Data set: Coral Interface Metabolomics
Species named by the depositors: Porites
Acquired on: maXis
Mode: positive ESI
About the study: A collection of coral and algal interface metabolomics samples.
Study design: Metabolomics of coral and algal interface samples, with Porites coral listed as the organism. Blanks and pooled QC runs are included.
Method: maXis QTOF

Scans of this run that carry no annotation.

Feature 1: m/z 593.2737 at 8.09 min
593.2744 999
533.2469 312
591.2573 248
532.2397 99
531.2339 79
505.2211 75
590.2457 69
447.2193 67
461.2375 59
105.0704 58
516.2389 56
218.0938 54
564.2411 52
505.2616 50
460.2235 47
297.7403 46
415.3024 45
477.2258 45
520.2045 45
433.2362 45
463.2041 43
473.2292 43
534.2677 43
542.4312 43
330.2128 40
428.6508 40
125.0860 39
459.2180 37
489.2336 37
490.2718 37
263.0840 35
337.1009 35
367.1369 35
549.2781 35
175.0969 35
329.2454 35

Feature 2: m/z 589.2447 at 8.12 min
589.2426 999
529.2215 129
530.2267 115
532.2435 97
533.2549 88
473.2294 85
531.2277 74
561.2570 55
533.1978 55
472.2085 52
575.2591 51
501.2203 51
514.2513 50
336.7215 49
396.7264 48
473.2937 48
441.0950 44
476.4229 43
513.2314 43
467.8191 41
487.2289 41
556.0203 41
485.2264 39
545.3289 39
263.3001 38
528.9513 37
513.1880 36
274.0853 36
249.0757 35
515.2104 35
447.2324 35
475.1655 35
435.8876 34
457.1946 34
474.3079 34
486.2133 34

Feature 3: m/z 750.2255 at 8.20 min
457.3079 999
374.7296 386
417.3134 357
458.3055 341
519.2599 301
430.6917 298
439.2923 225
476.3171 209
427.7408 197
458.1234 189
475.3173 170
555.2642 162
94.0627 138
163.1091 138
427.7835 138
224.2194 134
312.7748 134
177.1179 132
311.2824 132
499.2794 132
483.6939 130
159.1198 128
230.2003 128
188.9420 126
302.1993 126
339.2179 126
447.0774 126
135.1069 124
163.1421 124
266.1921 124
577.2724 124
151.9967 122
713.1332 122
120.9432 120
157.0870 120
142.9280 118

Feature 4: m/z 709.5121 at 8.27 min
377.2422 999
378.2451 136
357.1393 101
379.2470 98
381.2799 83
312.7921 78
95.0349 74
198.8594 72
378.2984 70
626.3233 67
419.3351 64
706.3857 62
363.2737 61
375.2834 61
503.1418 61
707.3582 61
241.0503 59
341.9250 57
535.2103 55
473.9055 53
533.3311 53
184.8841 52
627.3373 52
355.7319 50
609.2192 50
331.0914 49
362.1834 49
419.2252 49
168.0717 48
201.1676 48
120.0505 47
569.0801 47
593.1970 47
693.4802 47
256.8183 45
337.0920 45

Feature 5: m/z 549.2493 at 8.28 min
549.2475 999
521.2526 759
476.2215 627
503.2430 475
504.2488 416
461.1960 264
477.2227 232
522.2578 164
447.1858 118
478.2285 113
534.2232 107
494.2514 98
489.2252 92
493.2486 91
488.2414 88
404.2023 84
419.1903 83
547.3612 78
406.2136 75
185.9018 71
505.2551 71
476.1408 70
447.2197 69
478.2662 69
487.2501 69
495.3687 66
449.2379 65
535.2368 63
503.3430 62
335.1147 61
500.2033 61
524.6714 61
310.8788 59
487.2000 59
488.2081 57
531.2496 57

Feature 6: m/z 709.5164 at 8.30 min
353.2997 999
354.3004 426
377.2403 222
377.2696 204
213.1896 175
231.1026 171
324.9850 162
425.2253 153
197.0803 151
265.1646 149
204.1303 144
237.1464 144
572.2138 142
378.3238 138
652.2039 138
195.8432 135
142.9277 133
579.2510 133
656.1594 133
349.2342 131
357.1578 124
299.1861 118
357.2050 115
340.2837 113
341.1937 113
381.1438 113
520.2744 113
275.1624 109
379.2446 109
534.9939 109
131.0566 107
378.2619 107
393.2327 107
397.3442 104
536.2687 104
227.9764 102

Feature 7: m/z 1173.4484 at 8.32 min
587.2278 999
588.2305 543
589.2351 116
587.3112 63
590.2379 61
550.2468 50
341.3923 42
587.0922 41
549.1097 39
429.1658 37
690.9230 37
339.2324 36
184.0014 35
555.1069 35
464.8360 34
1091.5168 33
500.5280 33
586.6599 33
439.1935 32
549.2541 31
574.4228 31
838.1762 31
588.3125 31
574.3132 29
585.8224 29
594.1949 29
586.0322 29
776.4434 28
955.8560 28
476.6662 27
546.9179 27
557.2634 27
587.3727 27
589.8613 27
619.5648 27
992.9668 27

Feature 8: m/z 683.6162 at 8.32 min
353.3006 999
354.3038 408
505.3646 104
82.9286 95
174.1329 84
85.0128 74
124.0765 70
314.8452 65
505.4498 62
117.0956 56
115.0672 54
121.0940 54
254.8217 54
157.0551 53
237.1313 53
571.2542 53
127.0482 52
234.2260 52
371.2433 52
117.0612 51
506.3632 51
629.3356 51
199.0585 50
365.2923 50
162.0444 49
357.1957 48
492.3652 48
580.0871 48
563.0691 48
165.1056 47
680.2480 47
523.3796 45
580.1972 45
598.4423 45
262.0792 44
355.3011 44

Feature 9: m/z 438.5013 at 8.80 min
438.5006 999
313.1015 91
382.1770 88
239.1374 82
169.0240 78
408.9629 78
371.1588 76
242.0389 75
257.3027 75
109.0861 74
281.0634 74
186.2146 72
364.1342 67
256.1084 64
374.6559 64
325.7920 62
298.1144 61
180.9881 59
174.9812 58
356.1707 57
202.1217 55
394.6861 55
211.0385 52
311.6610 51
286.8316 47
138.8949 44

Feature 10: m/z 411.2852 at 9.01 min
112.9882 999
131.0183 181
230.1221 176
120.0768 174
91.0409 153
393.3224 151
85.0074 149
185.1197 149
146.0585 142
94.9751 137
301.1417 135
217.0680 128
249.1013 126
145.0943 123
211.0418 119
147.0681 112
189.0898 112
308.9443 112
409.2009 112
409.2531 101
134.0760 98
202.0260 98
169.0140 94
179.1345 91
355.0917 89
213.0131 87
245.2229 85
324.8246 85
284.2892 82
318.1665 80
230.8675 75
96.0730 55

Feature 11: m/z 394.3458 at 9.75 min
394.3449 999
134.0863 761
322.2532 211
251.1699 98
128.0677 93
106.0532 87
150.0594 86
165.1185 86
212.1753 79
148.0764 77
290.1273 77
135.0920 74
214.0646 74
324.2511 74
167.0374 73
107.9554 70
324.2643 69
148.0981 66
201.0776 66
323.2567 65
337.0942 65
261.1631 62
279.1097 60
195.1181 59
242.8378 59
209.0768 58
308.2318 58
183.1181 55
259.8284 55
319.1635 55
80.9293 53
201.1481 53
205.0833 52
389.2673 52
145.0918 51
150.8568 48

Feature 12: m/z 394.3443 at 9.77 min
394.3445 999
134.0847 646
322.2483 229
135.0870 119
186.0890 94
251.1690 93
323.2569 88
309.1199 82
184.8808 80
253.0414 76
275.1231 76
118.9552 73
281.1235 73
132.1515 72
355.1811 70
268.1815 69
310.1750 68
133.0718 67
244.1218 67
155.0064 64
193.1182 64
136.0930 63
149.0697 62
204.0993 62
391.7928 60
188.0658 58
80.9346 57
157.0924 56
161.0060 51
313.1984 51
323.1602 51
124.9305 50
236.7335 50
378.7766 50
106.0502 49
190.1050 48

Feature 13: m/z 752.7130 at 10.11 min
432.6924 999
430.6942 538
488.6539 500
428.6955 257
429.7359 247
486.6541 243
256.8125 239
434.6884 237
427.7414 179
485.7012 175
378.7253 171
227.1372 159
374.7313 159
370.7356 151
138.8964 149
301.2119 145
490.6522 143
196.8575 141
244.8711 139
436.6855 135
700.4030 135
140.0620 133
429.2815 133
459.4137 133
483.6941 131
369.7858 129
382.8621 129
503.4725 129
258.8139 127
268.8421 127
339.9177 127
214.1489 121
381.2687 121
540.7068 119
168.0126 117
410.8309 117

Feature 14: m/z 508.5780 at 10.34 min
508.5803 999
194.0809 180
121.0481 164
446.1449 162
150.9153 159
254.2890 157
133.0810 151
90.9649 144
206.8921 141
254.2383 141
431.4382 141
184.8762 139
142.9304 136
337.1087 136
254.8092 131
274.9881 131
331.1134 131
469.4033 131
117.0699 126
465.2307 126
151.0033 123
305.1855 123
372.2170 123
284.0042 121
193.0824 118
176.0560 116
177.1259 113
197.1169 113
248.1576 113
253.9499 113
260.8001 113
349.1938 113
256.8186 110
196.8630 105
352.1868 105
321.1410 103

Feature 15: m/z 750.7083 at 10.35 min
430.6959 999
374.7336 706
432.6926 601
428.6955 338
488.6541 338
372.7366 320
376.7260 295
256.8122 270
434.6990 257
427.7286 227
486.6573 225
196.8630 218
429.7317 209
312.7769 207
485.7038 195
481.6941 188
480.7356 182
430.7708 177
483.7029 170
379.9152 168
337.1014 166
316.7738 164
632.0617 161
425.7386 159
80.9311 148
256.8441 148
335.0570 148
427.7413 145
380.7875 141
151.9943 136
152.1095 134
258.8071 134
76.0143 132
216.9741 132
488.7289 132
224.8718 129

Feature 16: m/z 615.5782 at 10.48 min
615.5793 999
198.8556 316
127.0750 182
101.0503 168
228.9982 166
169.0887 159
519.1860 155
316.7705 150
279.9648 146
140.8888 143
166.0925 141
237.1129 137
112.0020 125
145.0150 125
151.0105 125
613.4544 121
151.0618 118
243.2312 116
311.3173 116
371.1589 116
210.1385 112
551.0071 112
291.2386 109
254.8183 107
233.0145 105
247.0063 105
335.8942 105
133.0718 102
351.0757 102
147.0033 100
341.2013 100
439.9478 100
443.2102 100
259.1684 96
490.2854 96
613.3348 96

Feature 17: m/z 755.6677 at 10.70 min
432.6962 999
430.6957 504
488.6541 500
490.6540 445
492.6501 331
486.6530 281
485.6923 253
434.6913 251
436.6876 246
256.8222 229
544.6178 218
428.7006 212
254.8240 188
372.7384 175
233.0202 164
376.7296 162
615.1603 156
97.0635 151
315.0892 143
312.7882 141
323.1414 136
312.1392 132
257.8297 130
491.3081 128
543.7067 128
187.1784 125
525.2103 125
379.8304 123
394.7383 121
384.7743 119
486.7934 119
345.2309 117
138.9022 115
370.7324 115
487.7068 115
380.7297 112

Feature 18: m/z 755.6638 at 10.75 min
488.6549 999
432.6940 679
490.6512 585
430.6992 473
434.6876 433
372.7334 406
374.7288 318
258.8119 297
256.8165 284
486.6607 248
544.6189 248
485.6955 236
548.6144 221
546.6116 194
428.7029 181
487.6907 166
489.6751 166
492.6517 149
389.2274 147
401.7787 141
308.3010 128
317.2445 126
463.8804 122
187.1018 118
370.7567 118
406.2097 118
408.9788 118
297.1438 116
487.8716 116
490.7430 116
177.0754 114
208.8899 114
514.8645 114
286.1282 111
497.4725 111
270.7877 109

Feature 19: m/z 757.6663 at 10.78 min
490.6505 999
434.6891 654
432.6896 502
488.6541 448
430.6975 401
546.6139 394
256.8174 272
486.6559 267
372.7337 246
548.6085 232
196.8580 230
428.6982 227
198.8545 209
314.7733 199
679.3952 188
254.8180 185
357.1481 178
360.8317 169
487.6941 162
258.8118 143
272.7880 143
577.2821 138
371.1373 136
269.1296 134
307.1063 134
503.2864 134
283.8341 127
348.9423 127
605.4136 127
641.5240 127
136.0401 124
316.7758 124
337.0987 124
543.7122 122
212.9845 120
312.7755 120

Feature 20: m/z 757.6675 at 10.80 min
490.6512 999
432.6864 833
374.7334 426
254.8190 367
430.6978 310
372.7376 306
546.6110 247
492.7111 216
256.8156 214
428.6983 199
544.6158 186
489.6875 184
486.6529 177
543.6631 175
434.7655 173
376.7299 170
548.6196 162
587.3362 157
547.6620 155
376.2520 153
312.7704 142
720.2023 140
434.6913 138
211.0509 135
282.8303 135
183.0594 133
442.3878 133
488.6569 133
454.9520 131
436.6849 129
550.5986 129
436.9567 125
80.9331 122
103.0308 122
327.7913 122
385.1728 122

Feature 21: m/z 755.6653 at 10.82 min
432.6915 999
490.6523 828
488.6527 817
434.6868 593
256.8154 453
430.6969 424
198.8550 413
486.6605 368
436.6872 289
428.6954 280
385.8974 221
254.8174 203
434.7390 192
370.7358 189
546.6216 187
487.6894 160
258.8175 158
537.7336 156
415.8823 151
211.0415 147
485.7014 147
280.8403 144
372.7387 142
545.6522 142
376.7311 135
438.6855 133
235.0449 131
248.1512 131
500.1545 131
543.8262 131
276.0306 129
382.7097 126
429.7277 126
484.7377 126
711.0799 126
138.8973 124

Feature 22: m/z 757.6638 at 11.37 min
490.6522 999
488.6535 824
546.6100 697
432.6915 353
254.8178 350
428.6962 316
430.6975 275
256.8141 262
372.7414 241
434.6864 239
544.6124 232
543.6555 193
258.8112 187
197.0697 162
436.6816 159
526.3634 155
638.2946 155
438.7986 150
643.2610 146
505.3345 143
487.6953 139
196.8624 137
553.2688 137
535.3171 134
548.6162 134
507.8351 132
178.8952 130
432.7360 130
586.0640 130
336.9193 127
327.2255 118
497.8507 118
221.0814 116
471.2747 116
266.8419 112
374.7241 112

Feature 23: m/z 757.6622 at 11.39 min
490.6503 999
546.6074 504
488.6512 430
256.8139 412
548.6132 401
428.6972 311
434.6926 278
432.6918 276
370.7404 229
372.7365 226
430.6937 217
254.8226 213
544.6197 175
312.7798 168
496.9677 164
213.7591 152
147.0137 150
138.8973 146
471.2222 146
198.8556 143
374.7277 141
256.1181 139
362.8345 139
671.6072 139
98.9034 134
168.0279 132
496.2589 132
119.9896 128
284.0811 128
258.8134 125
519.6165 123
78.8713 121
196.8613 121
256.1597 121
431.7270 121
487.6996 121

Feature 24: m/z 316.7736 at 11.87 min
213.1074 999
256.1157 732
315.1829 633
277.1588 514
125.0732 506
80.9313 500
278.1294 485
96.8992 422
187.0019 422
83.0484 394
82.9302 387
258.1685 380
273.1501 366
198.8660 359
276.1504 359
134.0648 352
149.0532 352
253.8587 352
203.0221 345
274.1916 331
132.9736 310
106.0227 302
99.0679 281
200.8498 260
272.1414 260
258.1238 239
138.8954 211
260.9934 183
295.2393 162

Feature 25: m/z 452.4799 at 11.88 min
452.4789 999
256.2576 205
109.0636 171
134.0141 146
337.1862 120
116.0999 118
200.2079 116
322.3434 112
138.9001 107
219.9658 107
214.2512 105
423.2289 103
107.0590 100
279.1514 100
122.0808 92
255.1145 90
207.1014 88
242.0583 88
151.0012 85
230.0832 85
228.1484 81
228.2198 79
145.0850 76
450.2618 76
395.1714 74
397.1596 74
329.1566 72
201.2077 70
341.3530 68
359.1531 68
201.1062 63
274.9558 63
450.2998 57
92.9613 55
256.8128 55
262.1862 53

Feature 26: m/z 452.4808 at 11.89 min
452.4796 999
256.2614 212
228.2272 154
198.8580 100
300.8149 94
162.0445 84
200.1915 83
391.2700 80
177.0703 78
191.0245 77
87.9600 76
337.1009 74
312.3215 67
162.0142 66
188.1859 66
270.2780 66
229.2274 65
162.9873 63
280.1114 62
284.2961 62
450.9401 62
198.9913 61
314.3377 61
184.8843 56
140.8890 55
393.2227 51
431.7892 40
218.9964 39
274.3358 36

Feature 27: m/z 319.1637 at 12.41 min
319.1660 999
278.1308 274
236.0923 234
237.1067 210
213.1042 207
214.1202 199
250.1094 175
290.8901 173
147.0382 165
215.1013 165
124.0746 157
263.1204 157
146.0972 151
120.9478 144
82.9360 138
223.1763 138
198.0781 130
240.1229 130
240.7301 130
185.8293 128
303.1371 117
94.0031 114
210.8689 114
261.1025 112
262.1249 112
244.1193 109
228.1964 106
275.1172 106
223.0605 104
257.0868 98
110.0458 96
220.0925 93
238.1159 93
279.1346 90
200.8497 85
185.9594 72

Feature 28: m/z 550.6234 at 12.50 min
550.6256 999
256.8178 238
259.1239 159
284.2522 147
220.9557 132
176.0640 130
241.0846 128
260.8323 128
253.1018 126
256.8920 126
91.0939 120
254.0419 120
298.3412 120
369.2661 120
107.9617 118
138.8951 118
548.3462 116
123.0336 114
218.0678 114
434.9841 114
517.8558 114
365.1293 110
284.3192 108
377.1423 105
548.9892 105
419.1526 103
210.0985 101
328.7341 99
510.2616 99
221.1019 97
140.8890 95
253.2694 95
312.1811 95
377.9535 95
98.9075 93
254.8124 93

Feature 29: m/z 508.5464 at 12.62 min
508.5455 999
190.0151 181
200.8469 171
284.2916 162
121.0921 137
349.2169 131
102.0784 120
221.0875 117
90.9613 113
100.9027 113
145.9242 111
347.1767 111
373.1772 108
459.8279 108
461.1332 102
221.0639 101
280.1020 99
104.9914 97
132.0764 97
298.8778 97
297.0695 93
337.1824 93
453.2699 93
217.0742 92
242.8445 92
441.2593 92
449.1825 92
184.8820 90
190.0343 90
275.1503 90
264.8646 88
206.8879 84
102.0965 83
193.0773 83
307.8172 83
258.0439 79

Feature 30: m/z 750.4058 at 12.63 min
709.3802 999
711.3771 922
710.3866 585
376.7416 300
712.3895 273
430.6960 241
432.6910 215
486.6588 211
434.6866 203
374.7256 183
483.6940 177
510.5561 175
258.8141 163
254.8184 161
281.8447 159
274.9590 151
689.6193 139
372.7339 133
443.9945 133
511.5520 133
260.9513 131
314.3137 131
580.5580 131
709.9321 129
256.8141 127
343.7812 125
656.3196 125
679.3222 125
171.0179 121
299.1150 119
195.0574 117
578.7059 117
233.0155 115
423.4701 115
711.1932 115
713.3737 115

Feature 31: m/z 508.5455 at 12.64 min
508.5474 999
256.2592 308
87.9641 147
196.8568 114
80.9326 105
88.0629 100
503.4073 97
256.8202 95
387.8306 78
175.2004 75
213.0369 75
391.1417 73
116.0957 70
243.9328 70
282.3193 70
371.1760 70
221.1116 69
252.0916 69
89.0414 68
188.0039 67
186.0085 65
238.1958 65
124.0770 64
230.9981 64
256.7686 64
257.2626 63
268.2924 63
162.9879 61
249.1585 61
284.2903 61
247.0825 60
354.4375 59
465.1853 59
190.0072 56
192.0486 56
194.8911 56

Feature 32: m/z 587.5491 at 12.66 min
587.5521 999
196.8534 343
256.8147 203
258.8113 182
147.0085 149
308.2992 149
325.1624 145
403.1207 142
180.9997 140
233.0251 140
326.2027 140
120.9808 138
103.9978 133
310.3094 133
198.8583 131
283.2586 131
142.8905 128
312.9554 128
585.2479 128
300.9405 124
282.2825 121
353.1064 117
214.8331 114
216.9179 112
283.1482 112
373.1816 110
248.0114 107
376.2446 107
109.0887 105
319.1966 103
338.1035 103
372.7670 103
253.1532 100
421.2280 100
480.4342 98
220.9490 96

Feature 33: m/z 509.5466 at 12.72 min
509.5494 999
284.2916 507
257.2659 365
256.2601 362
92.9727 291
192.1061 257
361.3109 246
196.8549 239
230.9402 235
138.8946 227
202.0120 227
254.9809 220
398.1939 213
231.1336 209
489.3319 205
104.9934 201
248.1517 198
172.1610 194
503.9549 190
225.0779 186
254.8286 186
100.1074 183
507.2345 183
172.0619 175
507.3431 175
451.9375 171
188.0634 168
283.2680 164
373.1347 164
140.8892 157
283.1141 149
506.3228 149
337.1017 145
403.7467 142
504.3030 142
354.3694 138

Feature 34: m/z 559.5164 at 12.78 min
559.5201 999
106.9560 149
188.1015 147
138.8941 144
195.9883 138
257.9638 130
147.0043 128
120.9805 124
234.0195 124
557.5366 124
335.2357 121
255.0030 117
256.8145 117
206.8900 113
209.0654 109
233.0186 107
254.0357 105
123.9328 103
258.8202 103
377.0769 103
379.0791 103
123.0270 101
218.9995 98
506.4388 98
295.9053 96
255.0626 92
196.8604 90
259.2233 90
307.1510 90
443.3156 90
446.9644 88
140.8914 86
198.8513 86
272.1443 84
208.0635 82
388.0723 82

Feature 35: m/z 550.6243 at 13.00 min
550.6288 999
82.9352 201
226.9469 185
381.2147 185
315.1810 168
338.1062 163
218.9113 160
298.0430 151
134.9915 141
196.8576 141
209.0741 141
275.7537 141
319.0679 137
198.8604 134
259.0985 134
309.0842 134
168.0308 132
161.0113 129
251.0504 129
253.9249 129
343.2138 127
233.0049 125
68.9972 122
373.0194 122
347.1541 117
138.8928 110
80.9319 108
140.8938 108
304.0617 108
213.0074 103
337.1054 101
258.8149 96
208.8844 93
310.8761 93
534.6368 93
257.0291 91

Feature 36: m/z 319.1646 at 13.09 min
319.1634 999
237.1099 260
213.1088 165
261.1073 117
302.1335 110
238.1106 105
262.0995 102
278.1430 99
223.0904 88
149.0703 72
262.1317 65
236.1043 64
239.0800 64
171.0518 63
211.1058 62
124.0791 61
251.1202 60
287.1089 60
291.1380 60
134.0925 59
263.1101 59
277.1297 58
210.1048 57
197.0827 55
126.0489 54
317.1397 53
183.1401 52
260.0980 52
214.1129 50
273.0901 50
276.1223 50
280.1422 48
171.0700 47
215.1397 47
222.0869 47
248.1145 47

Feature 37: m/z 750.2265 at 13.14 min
457.3065 999
458.3109 400
417.3073 332
439.2981 228
226.9467 224
418.3189 205
216.9165 186
475.3196 161
577.2540 154
213.1526 140
555.2794 138
352.8909 120
231.1638 119
253.1870 119
218.9176 116
142.9279 113
120.9412 110
476.3217 103
271.2022 97
145.0913 94
440.2969 94
77.0266 93
546.8336 89
436.3340 87
121.0549 86
240.9214 81
419.3200 80
437.3372 78
418.3594 77
435.3218 77
175.1396 75
135.0702 74
164.9145 74
206.0499 74
673.2170 74
161.0870 73

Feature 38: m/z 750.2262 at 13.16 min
457.3069 999
458.3108 389
417.3132 361
475.3135 187
418.3138 166
439.2963 158
142.9291 125
476.3193 116
577.2507 115
459.3172 113
419.3220 80
226.9477 76
163.1015 75
216.9142 74
435.3188 74
573.2850 65
189.1171 60
537.2691 60
555.2742 60
133.0904 58
635.2390 57
147.1104 56
135.0727 55
146.0562 55
440.3050 54
350.3430 54
216.9685 51
119.0725 51
135.1044 51
345.2567 51
412.8435 50
534.2908 49
219.1673 48
201.1539 48
203.1380 48
436.3423 48

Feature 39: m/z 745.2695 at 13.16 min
435.3256 999
417.3123 979
457.3048 575
226.9487 299
533.2993 265
367.2992 222
418.3155 219
436.3294 202
184.0645 196
163.1016 176
159.1079 162
213.1549 151
550.3216 151
534.3069 140
123.1056 131
453.3497 128
133.0914 122
281.2218 116
475.3231 113
555.2585 111
95.0333 109
155.0735 106
159.1501 106
332.2469 106
399.3965 106
118.0573 103
390.3469 103
161.0853 102
171.1139 102
229.1912 102
252.2456 100
105.0595 99
177.1552 99
280.3114 99
216.9170 97
255.1745 97

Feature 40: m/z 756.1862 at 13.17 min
577.2565 999
142.9288 964
578.2604 419
579.2633 246
458.3088 188
226.9440 173
457.3098 131
560.2511 106
142.8521 95
227.1793 94
133.0995 93
557.2738 92
459.3193 90
110.8543 85
144.9262 84
409.0161 84
135.0701 82
160.9414 82
597.2654 81
256.1121 80
311.2408 78
142.8830 76
439.2939 76
475.3041 76
352.8900 75
477.3661 73
555.3234 73
438.7820 72
481.3832 72
578.1746 72
590.7510 72
248.8818 71
332.8415 71
418.3164 71
580.2584 71
222.8881 69
